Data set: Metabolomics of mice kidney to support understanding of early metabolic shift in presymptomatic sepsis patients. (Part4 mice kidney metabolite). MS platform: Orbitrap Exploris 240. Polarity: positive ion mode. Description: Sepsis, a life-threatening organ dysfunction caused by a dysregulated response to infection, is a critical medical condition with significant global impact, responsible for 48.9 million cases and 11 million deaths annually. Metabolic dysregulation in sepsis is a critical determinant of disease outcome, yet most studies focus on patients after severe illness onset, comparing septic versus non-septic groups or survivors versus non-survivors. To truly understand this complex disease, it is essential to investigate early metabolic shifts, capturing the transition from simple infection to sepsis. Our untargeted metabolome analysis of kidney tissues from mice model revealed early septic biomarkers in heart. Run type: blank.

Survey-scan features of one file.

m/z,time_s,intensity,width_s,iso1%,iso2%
533.395,518,1.5e5,3,-,-
279.195,518,1.3e5,5,-,-
313.957,518,9.3e4,24,-,-
244.191,518,9.3e4,28,-,-
341.244,518,7.5e4,10,-,-
376.342,518,5.5e4,3,-,-
247.167,519,2.3e5,4,-,-
337.246,519,2.0e5,7,-,-
332.331,519,1.2e5,3,-,-
415.211,519,9.5e4,8,-,-
281.138,519,7.9e4,3,-,-
446.802,519,7.7e4,7,-,-
233.175,519,6.3e4,10,-,-
87.084,519,2.1e5,17,-,-
255.123,519,1.4e5,4,-,-
133.049,519,1.2e5,3,-,-
248.900,519,1.1e5,28,-,-
103.050,519,5.0e4,5,-,-
101.060,520,3.8e5,4,-,-
316.321,520,2.0e5,5,-,-
233.190,520,1.2e5,5,-,-
323.222,520,1.1e5,3,-,-
247.227,520,1.1e5,24,-,-
437.194,520,8.7e4,3,-,-
153.127,520,8.2e4,9,-,-
296.899,520,7.5e4,11,-,-
88.022,520,7.4e4,20,-,-
265.216,520,7.1e4,19,-,-
441.298,520,6.6e4,9,-,-
609.380,520,6.4e4,6,-,-
191.143,520,5.6e4,6,-,-
548.504,521,8.4e4,9,-,-
183.138,521,8.2e4,23,-,-
215.126,521,6.7e4,11,-,-
352.160,521,6.3e4,5,-,-
225.110,521,5.2e4,9,-,-
804.490,521,4.8e4,5,-,-
382.295,521,4.8e5,3,21,-
279.232,521,4.7e5,4,-,-
315.253,521,3.5e5,3,-,-
